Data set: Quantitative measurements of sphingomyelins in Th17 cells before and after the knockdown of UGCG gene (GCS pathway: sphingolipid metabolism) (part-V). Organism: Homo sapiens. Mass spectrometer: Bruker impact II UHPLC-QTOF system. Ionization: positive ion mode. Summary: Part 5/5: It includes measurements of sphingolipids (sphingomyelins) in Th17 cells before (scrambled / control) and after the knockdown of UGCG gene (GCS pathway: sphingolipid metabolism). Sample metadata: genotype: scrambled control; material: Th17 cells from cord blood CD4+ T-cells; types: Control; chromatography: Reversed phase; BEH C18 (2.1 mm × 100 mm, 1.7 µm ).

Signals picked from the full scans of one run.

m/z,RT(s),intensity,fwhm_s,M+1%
429.237,183,1.2e3,10,-
344.734,183,9.3e2,5,-
358.239,183,9.0e2,10,-
644.390,183,8.9e2,5,-
297.276,183,8.5e2,20,-
378.793,183,8.5e2,4,-
388.251,183,8.4e2,36,-
285.239,183,7.6e2,11,-
261.240,184,4.5e3,7,19
776.568,184,3.5e3,6,41
351.742,184,2.3e3,4,-
370.292,184,1.8e3,7,-
448.836,184,1.1e3,8,-
327.192,184,9.3e2,7,-
357.201,184,8.5e2,4,-
632.431,184,7.7e2,6,-
732.542,184,5.5e3,5,44
330.243,184,3.9e3,5,29
331.221,184,2.5e3,6,28
283.222,184,2.1e3,6,-
311.217,184,1.8e3,8,-
604.437,184,1.7e3,7,43
443.216,184,1.4e3,5,-
484.217,184,1.4e3,5,50
300.233,184,1.2e3,5,-
427.243,184,1.1e3,18,-
591.477,185,4.5e3,4,31
370.235,185,3.8e3,5,-
607.453,185,3.3e3,5,43
326.266,185,3.1e3,6,23
429.257,185,2.2e3,14,-
347.195,185,2.0e3,8,-
878.635,185,1.3e3,10,-
419.313,185,1.0e3,8,-
835.613,185,9.9e2,10,-
407.276,185,7.7e2,5,-
445.232,185,3.3e3,14,-
560.411,185,1.7e3,6,45
282.276,185,7.5e2,5,-
324.191,186,1.7e3,6,31
308.217,186,1.5e3,7,-
585.490,186,1.0e3,5,51
608.458,186,1.0e3,5,-
355.365,186,9.6e2,5,-
343.329,186,5.2e3,4,24
711.383,186,1.4e3,4,46
516.385,186,1.3e3,7,36
879.637,186,8.3e2,11,-
381.286,186,7.9e2,4,-
286.235,187,1.9e3,8,-
448.335,187,1.5e3,9,-
365.758,187,1.1e3,6,61
230.209,187,1.1e3,8,-
528.241,187,9.7e2,7,-
251.044,187,3.9e3,5,-
401.125,187,1.7e3,5,-
549.171,187,1.5e3,6,40
584.433,187,1.5e3,9,38
342.201,187,1.1e3,6,-
326.229,187,1.0e3,5,-
385.151,187,7.9e2,6,-
270.313,188,4.7e3,5,23
834.609,188,1.8e3,11,-
400.224,188,1.7e3,6,30
426.320,188,1.2e3,11,-
466.117,188,1.2e3,5,-
672.486,188,1.1e3,8,46
341.349,188,9.4e2,5,-
318.206,188,2.7e3,4,31
540.407,188,2.6e3,6,-
636.474,188,1.4e3,6,114
559.089,188,1.1e3,4,35
365.310,188,9.1e2,6,-
398.209,189,5.5e3,5,30
496.381,189,3.5e3,6,28
399.355,189,2.7e3,6,34
297.080,189,1.7e3,6,-
252.907,189,1.6e3,68,-
300.197,189,8.5e2,10,-
281.049,189,8.0e2,6,-
437.311,189,4.8e3,6,28
790.584,189,3.7e3,10,44
371.098,189,3.5e3,5,34
452.355,189,3.3e3,6,29
445.117,189,2.8e3,5,47
468.052,189,2.5e3,4,24
485.108,189,1.8e3,5,41
421.339,189,1.7e3,6,39
347.312,189,1.1e3,6,-
568.401,189,8.8e2,7,-
746.558,190,5.7e3,10,35
501.083,190,4.0e3,5,49
298.253,190,1.5e3,5,-
364.339,190,1.2e3,5,-
338.245,190,1.1e3,4,-
488.322,190,9.9e2,5,-
541.410,190,9.3e2,7,-
223.060,190,9.1e2,5,-
355.067,190,8.9e2,5,-
424.252,190,5.3e3,5,34
